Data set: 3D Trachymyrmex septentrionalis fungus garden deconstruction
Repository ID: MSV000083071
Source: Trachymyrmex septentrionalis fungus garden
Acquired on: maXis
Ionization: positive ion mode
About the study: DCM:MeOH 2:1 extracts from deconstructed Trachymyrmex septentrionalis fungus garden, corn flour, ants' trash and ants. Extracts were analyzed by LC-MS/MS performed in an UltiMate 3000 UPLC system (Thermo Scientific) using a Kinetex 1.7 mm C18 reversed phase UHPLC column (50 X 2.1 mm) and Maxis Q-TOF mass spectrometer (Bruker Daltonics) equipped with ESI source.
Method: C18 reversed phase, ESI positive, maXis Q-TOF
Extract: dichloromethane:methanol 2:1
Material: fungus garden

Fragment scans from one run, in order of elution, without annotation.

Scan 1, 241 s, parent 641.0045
602.0212,100
177.0552,99
147.0442,22
227.0828,22
291.1315,16
193.0546,14
622.0348,13
640.9999,12
178.0636,12
638.2720,12
638.4056,12
201.1133,11
357.0910,11
347.1433,10
541.0170,10
546.2386,9
540.0068,9
603.0325,9

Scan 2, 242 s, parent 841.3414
841.3415,100
839.3295,3
177.0562,2
565.1936,2
607.2047,1
826.3463,1
147.0489,1
441.1936,1
145.0328,1
381.1550,1
827.3102,1
286.0508,1
622.0170,1
429.1591,1
191.0707,1
564.1736,1
394.2409,1
652.2553,1

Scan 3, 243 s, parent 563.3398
563.3416,100
363.1614,50
545.3284,42
177.0556,25
527.3218,15
147.0453,12
546.3294,8
528.3187,5
301.1105,5
364.1693,5
473.2031,4
561.3204,4
474.2156,4
178.0611,4
529.3275,3
293.2037,3
317.0961,3
286.0500,2

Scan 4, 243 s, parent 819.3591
439.1853,100
147.0438,98
323.0897,62
585.2236,33
440.1873,30
177.0543,23
218.1201,21
324.0938,18
411.1890,17
148.0507,14
557.2315,12
437.1787,10
412.1920,10
291.0607,10
422.1559,9
341.1150,8
586.2277,8
439.1270,6

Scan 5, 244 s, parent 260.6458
185.1003,100
235.1334,47
177.1269,35
170.0747,26
126.0241,26
127.0329,24
229.0905,23
186.1041,20
107.0512,18
121.0672,15
171.1146,9
152.0063,9
202.1068,9
170.0160,9
236.1354,8
230.0965,8
125.0160,7
178.1328,7

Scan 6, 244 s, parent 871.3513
871.3530,100
247.0936,3
869.3372,3
177.0559,2
856.3376,1
147.0447,1
351.0827,1
178.0569,1

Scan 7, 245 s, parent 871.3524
871.3532,100
177.0558,3
869.3438,2
247.0964,2
147.0446,1
565.2028,1
439.1834,1
607.2054,1
856.3269,1
433.1756,1
201.0609,1
444.1600,1
595.2070,1
868.8438,1

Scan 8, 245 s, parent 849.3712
177.0555,100
439.1869,94
323.0912,68
147.0458,41
440.1892,30
411.1913,25
585.2267,19
615.2321,18
324.0941,16
178.0595,15
586.2248,14
422.1570,11
291.0681,10
145.0307,8
248.1286,8
218.1189,8
557.2274,7
616.2324,6

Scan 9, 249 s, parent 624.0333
622.0294,100
540.0066,14
477.9897,5
558.0167,5
393.9696,3
455.9865,3
475.9935,3
624.0341,2

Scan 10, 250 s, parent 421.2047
184.0741,100
104.1087,36
258.1102,27
213.1123,15
179.0498,11
155.0900,11
177.0552,10
311.0834,7
412.2127,7
185.0732,7
147.0441,6
276.1381,6
243.0541,5
265.0968,5
233.0577,5
162.0239,5
351.2463,5
240.1126,4

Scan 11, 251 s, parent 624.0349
622.0280,100
540.0063,14
477.9889,6
558.0178,5
393.9698,3
475.9939,3
455.9877,3
624.0341,2
413.9770,2

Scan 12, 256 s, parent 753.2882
753.2909,100
417.1782,17
389.1478,11
147.0458,6
177.0551,5
390.1456,2
418.1840,2
178.0646,2
419.1803,2
279.1870,2
738.2679,2
191.1231,2
463.1611,2
359.1407,1
622.0255,1
248.1204,1
439.1929,1
387.1888,1

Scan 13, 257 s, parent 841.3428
841.3411,100
177.0551,22
147.0465,15
178.0594,10
412.0811,10
177.0939,9
403.1953,8
839.2997,8
235.1387,8
129.1042,7
581.1310,7
207.1089,7
166.0129,7
173.0662,7
555.1619,7
183.0652,7
251.0869,7
214.1217,7

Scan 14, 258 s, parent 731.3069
147.0449,100
309.0748,56
235.1433,28
144.0815,24
585.2745,23
425.1698,23
351.1337,19
177.0548,17
497.1686,16
397.1710,15
201.0577,11
218.1181,10
310.0797,9
148.0486,9
334.1064,9
422.2116,9
586.2764,7
325.1524,7

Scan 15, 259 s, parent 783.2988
783.3032,100
326.1150,21
147.0449,16
177.0536,7
307.1479,3
381.1256,2
353.1053,2
144.0799,2
265.1566,2
363.1065,2
384.1501,2
184.0788,2
781.2922,2
477.1325,2
589.2456,2
161.1124,1
145.0325,1
563.2047,1

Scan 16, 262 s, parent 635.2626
329.1252,100
147.0463,37
177.0545,30
330.1284,27
149.0578,8
446.1681,6
144.0861,6
179.0599,6
309.0757,6
167.0682,5
150.0683,5
308.1174,4
145.0296,4
297.2375,4
325.1051,4
261.1118,4
331.2293,4
468.1085,4

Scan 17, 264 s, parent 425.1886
177.0546,100
147.0450,53
145.0299,39
351.0858,25
422.1578,14
308.0685,11
325.1050,10
423.1645,8
178.0592,8
268.0986,7
175.0399,6
309.0709,5
352.0859,5
163.0438,4
149.0591,4
148.0455,4
133.0315,4
119.0524,4

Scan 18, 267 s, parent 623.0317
540.0065,100
623.0321,96
477.9887,40
558.0178,34
393.9707,28
475.9940,24
455.9877,23
413.9762,15
331.9534,14
415.9722,14
541.0089,12
351.9605,11
289.9444,9
457.9844,8
478.9860,6
353.9567,6
395.9665,5
287.9479,5

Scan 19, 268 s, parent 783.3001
783.3002,100
177.0573,26
147.0446,15
181.0498,4
213.0555,4
263.1353,3
210.0902,3
178.0659,3
768.2776,3
781.2745,3
381.0959,3
152.0191,3
289.1494,2
522.1581,2
180.0782,2
769.2777,2
145.0215,2
288.0862,2

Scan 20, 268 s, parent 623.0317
540.0061,100
623.0331,95
477.9895,40
558.0167,35
475.9944,23
393.9707,22
455.9865,22
415.9710,15
413.9764,14
331.9548,13
541.0095,11
351.9593,11
289.9441,8
457.9843,6
478.9865,6
373.9633,5
291.9389,5
353.9549,5

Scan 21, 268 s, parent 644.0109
177.0562,100
147.0448,74
145.0297,37
602.0177,37
323.0914,34
439.1873,20
178.0575,19
351.0850,17
103.0385,14
324.0999,13
644.0167,13
261.1245,12
119.0475,11
422.1666,10
291.1406,10
201.0558,9
325.1021,9
542.0099,8

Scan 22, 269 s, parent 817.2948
817.2977,100
177.0521,61
814.3241,32
813.3101,26
178.0616,23
147.0452,18
653.2455,16
439.1888,15
367.1137,14
815.3027,14
145.0289,13
300.1638,13
148.0494,12
186.0882,11
335.0822,11
252.1086,10
480.2008,9
461.1718,8

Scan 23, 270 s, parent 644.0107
177.0549,100
147.0461,63
145.0297,40
602.0285,22
325.1101,15
351.0862,11
119.0485,11
148.0483,10
265.1536,9
178.0574,8
201.0577,8
644.0071,8
248.1301,7
323.0928,7
439.1900,7
422.1527,6
603.0238,5
324.0980,5

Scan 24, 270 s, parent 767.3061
767.3063,100
177.0556,9
147.0448,6
265.1527,4
325.1103,3
259.0908,2
234.0950,2
752.2817,2
130.0541,2
321.1061,2
184.0706,2
323.0985,2
705.9882,2
411.2044,2
733.4321,2
145.0289,2
218.1191,2
477.9946,2

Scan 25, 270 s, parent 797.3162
797.3184,100
177.0542,17
147.0440,10
595.2115,4
367.1133,4
265.1490,4
213.0595,3
473.2233,3
177.1012,3
782.2709,3
293.2075,3
179.0501,3
225.1338,3
236.1564,3
441.2187,3
131.0822,2
230.1603,2
292.1413,2

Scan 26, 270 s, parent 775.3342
177.0569,100
144.0820,98
323.0907,71
201.0529,34
439.1913,32
511.1884,27
411.1920,22
387.1336,20
248.1248,19
440.1881,14
412.2110,12
324.0912,11
388.1359,10
265.1541,10
262.1260,9
368.1204,9
437.1749,8
588.2501,7

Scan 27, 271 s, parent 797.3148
797.3151,100
177.0566,5
147.0467,5
265.1516,2
325.1017,2
306.1186,2
145.0282,1
328.1302,1
149.0640,1
256.1644,1
232.1106,1
136.0752,1
731.9528,1
465.1568,1
516.1868,1
199.1815,1
436.1612,1
579.2274,1

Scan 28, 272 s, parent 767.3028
767.3109,100
147.0444,42
177.0563,40
325.1031,12
236.1553,11
602.0114,11
352.0891,10
622.0452,10
367.1331,9
213.1257,8
167.0651,8
265.1514,8
274.0828,7
434.1755,7
463.1822,7
209.0744,7
294.2066,7
187.1116,7

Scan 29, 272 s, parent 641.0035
177.0554,100
602.0254,57
147.0444,45
145.0269,15
265.1496,13
325.1098,13
439.1791,12
187.0835,12
497.2251,11
582.0142,10
603.0252,9
191.0715,9
480.1899,9
320.0916,8
120.0806,8
148.0537,8
589.1702,8
216.1213,7

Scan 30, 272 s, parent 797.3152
797.3174,100
177.0570,12
147.0468,4
265.1562,3
325.0997,3
178.0593,3
261.0637,2
637.2036,2
463.1812,2
351.0813,1
145.0277,1
783.2437,1
782.2958,1
285.1324,1
795.3251,1
413.1748,1
622.0234,1
542.7681,1

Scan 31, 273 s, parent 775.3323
177.0557,100
323.0905,42
439.1862,30
144.0813,29
178.0563,13
511.1826,12
145.0303,10
440.1902,9
145.0839,7
368.1079,7
422.1609,6
615.2394,6
265.1556,6
324.0940,5
201.0573,5
147.0463,5
512.1840,4
325.1088,4

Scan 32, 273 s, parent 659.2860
177.0551,100
147.0441,25
178.0594,17
145.0289,15
211.0864,12
325.1077,8
439.1894,7
351.0917,7
640.9949,7
411.1945,6
352.0938,6
602.0355,6
265.1541,6
351.1252,6
440.1954,5
305.1342,5
154.0641,4
248.1295,4

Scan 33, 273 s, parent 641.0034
177.0554,100
602.0245,54
147.0452,45
603.0208,26
346.0346,21
265.1573,16
364.0529,15
187.0891,13
333.1121,13
601.9699,12
119.0494,12
523.2134,10
188.1059,9
527.2812,9
235.1437,9
144.0836,9
216.1269,9
330.0705,8

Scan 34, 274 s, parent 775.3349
177.0543,100
323.0892,26
144.0803,24
295.1451,17
147.0437,14
178.0586,12
325.1065,12
439.1979,10
600.2885,10
599.2729,10
145.0297,10
601.3046,9
441.1959,8
149.0593,7
440.2050,7
483.1824,7
155.0936,7
479.2289,7

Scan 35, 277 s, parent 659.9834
177.0546,100
147.0456,52
145.0305,40
351.0853,22
602.0220,19
326.1123,14
656.2775,13
335.1441,12
178.0568,11
325.1129,11
293.0834,11
201.0645,10
640.9863,10
308.0775,10
96.1005,9
487.6621,8
318.1559,8
349.0983,8

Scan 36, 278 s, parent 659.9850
177.0551,100
147.0429,46
145.0312,33
178.0597,22
602.0201,13
351.0744,12
439.1885,10
248.0947,9
307.1512,9
464.1913,9
528.1917,8
159.0929,8
323.0901,7
582.0134,7
260.0989,7
301.1272,7
222.0947,7
265.1504,7

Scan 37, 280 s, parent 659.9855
147.0455,100
177.0556,93
351.1366,44
602.0197,23
351.0844,23
325.1562,21
333.1168,19
145.0269,18
187.0875,18
144.0793,17
148.0451,17
178.0581,15
334.1129,15
306.1112,15
325.1013,14
265.1509,14
145.0839,13
291.1308,13

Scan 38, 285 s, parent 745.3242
325.1078,100
351.0853,78
187.0861,33
352.0867,15
147.0446,13
326.1106,13
293.0797,12
177.0551,11
144.0824,11
235.1446,10
307.0945,9
323.0930,8
511.1819,7
705.9802,5
261.1212,5
145.0301,4
297.1073,4
221.0804,4

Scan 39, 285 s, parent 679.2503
679.2533,100
147.0455,27
334.1379,6
177.0544,6
347.1411,5
351.2147,4
677.2350,3
369.1519,2
368.1531,2
148.0536,2
665.2321,2
493.1706,2
144.0865,2
184.0753,2
385.1724,2
191.0731,2
344.1177,2
264.0557,2

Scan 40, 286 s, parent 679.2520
679.2556,100
147.0444,21
177.0553,12
353.2290,6
351.2115,4
347.1441,4
349.2027,4
145.0288,3
493.1727,3
148.0486,3
335.1448,3
350.1703,2
504.1894,2
228.1178,2
365.1710,2
642.1862,2
297.1465,2
97.0277,2

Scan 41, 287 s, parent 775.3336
325.1071,100
351.0851,76
187.0863,30
177.0558,24
144.0809,22
307.0964,16
352.0888,15
326.1115,13
293.0851,10
265.1532,9
413.2100,8
147.0446,7
511.1873,7
323.0952,6
291.1300,5
201.0533,5
145.0327,5
117.0352,5

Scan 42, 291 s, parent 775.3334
177.0559,100
325.1061,35
439.1879,35
351.0854,32
291.1321,24
178.0600,14
265.1557,11
440.1904,11
352.0908,8
326.1109,8
599.2874,7
307.0954,6
145.0313,6
292.1364,6
615.2310,5
266.1618,4
422.1574,3
248.1284,3

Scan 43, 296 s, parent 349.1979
349.1974,100
202.1067,19
331.1823,14
211.0926,14
313.1759,12
332.1899,12
241.9600,10
147.0559,7
212.1030,7
143.0950,7
179.0633,6
247.9171,6
262.1973,6
296.9462,6
131.0852,6
227.0939,6
280.9852,6
188.1092,6

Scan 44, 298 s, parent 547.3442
547.3459,100
529.3347,64
363.1617,52
530.3387,23
364.1672,9
147.0453,8
489.3358,8
177.0562,6
531.3375,5
305.1598,4
471.3305,4
472.3349,4
145.0306,3
494.0142,2
313.1292,2
291.1321,2
493.9549,2
307.1086,2

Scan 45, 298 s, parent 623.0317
540.0058,100
623.0318,99
477.9890,35
558.0162,30
475.9942,25
393.9695,22
455.9875,18
415.9722,15
413.9769,13
331.9534,13
541.0096,10
351.9588,7
289.9431,6
353.9556,6
457.9839,5
287.9485,5
478.9900,5
269.9384,5

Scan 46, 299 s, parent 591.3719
591.3723,100
573.3611,28
407.1866,17
574.3669,9
533.3668,5
575.3665,3
349.1819,3
408.1921,2
515.3455,2
177.0553,1
147.0467,1
187.0836,1
301.1065,1
145.0273,1
325.1064,1
148.0465,1
121.0633,1
264.0763,1

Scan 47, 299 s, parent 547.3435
547.3441,100
363.1634,62
529.3345,53
177.0556,32
147.0459,23
530.3348,20
389.1550,12
471.3318,10
364.1657,9
145.0298,8
349.1874,8
251.0780,7
194.0953,7
148.0488,7
169.0647,6
291.1034,6
333.1532,6
178.0661,5

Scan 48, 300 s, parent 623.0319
540.0060,100
623.0314,94
477.9895,39
558.0167,33
393.9699,25
475.9939,23
455.9868,22
413.9767,14
415.9727,14
541.0074,12
331.9532,12
351.9596,8
289.9424,7
457.9819,6
291.9401,5
287.9463,5
395.9651,5
269.9377,4

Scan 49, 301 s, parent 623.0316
540.0056,100
623.0311,93
477.9887,39
558.0154,34
475.9934,21
393.9702,20
455.9862,19
413.9767,14
415.9721,13
541.0077,12
331.9522,12
351.9585,9
289.9422,7
457.9819,5
353.9574,5
287.9496,4
395.9655,4
478.9879,4

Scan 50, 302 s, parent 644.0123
177.0539,100
147.0446,64
644.0156,30
602.0264,24
185.1081,20
154.0664,18
178.0615,17
145.0291,16
285.1393,12
212.0914,11
211.0902,10
148.0459,9
103.0431,9
305.1294,9
159.0915,8
173.0699,8
333.1987,7
365.1671,7

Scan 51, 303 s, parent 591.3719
591.3714,100
573.3617,35
407.1857,22
574.3680,8
533.3724,5
285.1470,5
239.1431,4
349.1787,4
177.0527,3
147.0463,3
408.1891,3
515.3635,3
265.1578,3
535.3802,2
573.3066,2
399.2388,2
95.0888,2
575.3542,2

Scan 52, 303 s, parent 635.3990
635.3968,100
617.3842,22
451.2166,12
618.3846,8
633.2446,6
329.1259,6
577.3900,3
452.2202,3
619.3950,2
393.2046,1
559.3822,1
330.1337,1
147.0301,1
201.1221,1
353.1962,1
147.0443,1
633.3854,1
277.1513,1

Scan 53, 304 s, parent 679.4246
679.4243,100
661.4166,15
662.4100,6
495.2435,5
621.4189,2
663.4166,2
147.0456,1
622.4157,1
367.1629,1
133.0897,1
140.0696,1
496.2351,1
603.3995,1
253.1526,1
145.0310,1
677.4050,1
663.2473,1
337.2433,1

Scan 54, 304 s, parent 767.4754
767.4739,100
177.0577,12
147.0480,8
177.1175,5
750.4564,5
463.1842,5
750.4879,5
129.1071,4
658.0304,4
520.2771,4
145.0193,4
701.4363,3
451.0853,3
709.5171,3
451.1836,3
241.0670,3
279.1269,3
484.2488,3

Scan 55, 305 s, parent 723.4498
723.4501,100
705.4395,6
147.0436,3
177.0556,3
706.4390,2
539.2702,2
665.4443,2
248.1197,1
235.1146,1
145.0332,1
177.1151,1
144.0884,1
605.7885,1
163.0986,1
590.3068,1
411.1171,1
276.0115,1
707.4436,1

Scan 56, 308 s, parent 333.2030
333.2021,100
123.1165,9
202.1107,7
145.0485,5
195.0609,5
133.1016,5
233.1017,4
203.1162,4
216.0645,4
262.1156,4
233.0811,4
275.1783,4
269.1102,3
255.1315,3
249.0625,3
271.1120,3
102.0933,3
315.1699,3

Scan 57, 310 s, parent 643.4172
333.2021,100
334.2057,21
335.2167,12
331.1877,3
602.0233,3
147.0440,2
177.0577,2
187.0840,2

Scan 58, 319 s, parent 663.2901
337.2736,100
338.2763,22
367.1750,17
333.2016,14
349.1692,10
347.1796,8
155.0110,7
339.2779,6
95.0872,6
622.0208,5
177.0571,5
371.2083,5
335.2175,4
355.1911,4
247.0961,4
351.1784,4
144.0820,3
348.1928,3

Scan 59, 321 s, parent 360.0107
311.1619,100
202.1094,89
135.1223,71
329.1785,62
203.1075,40
259.0923,39
343.1982,38
339.2346,37
149.0852,35
143.0903,34
285.1013,34
216.1192,32
251.0889,32
169.1192,30
229.1201,30
313.1760,30
305.1814,29
193.1241,28

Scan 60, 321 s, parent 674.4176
261.1097,100
349.1979,31
262.1134,13
350.2018,6
233.1144,3
331.1871,2
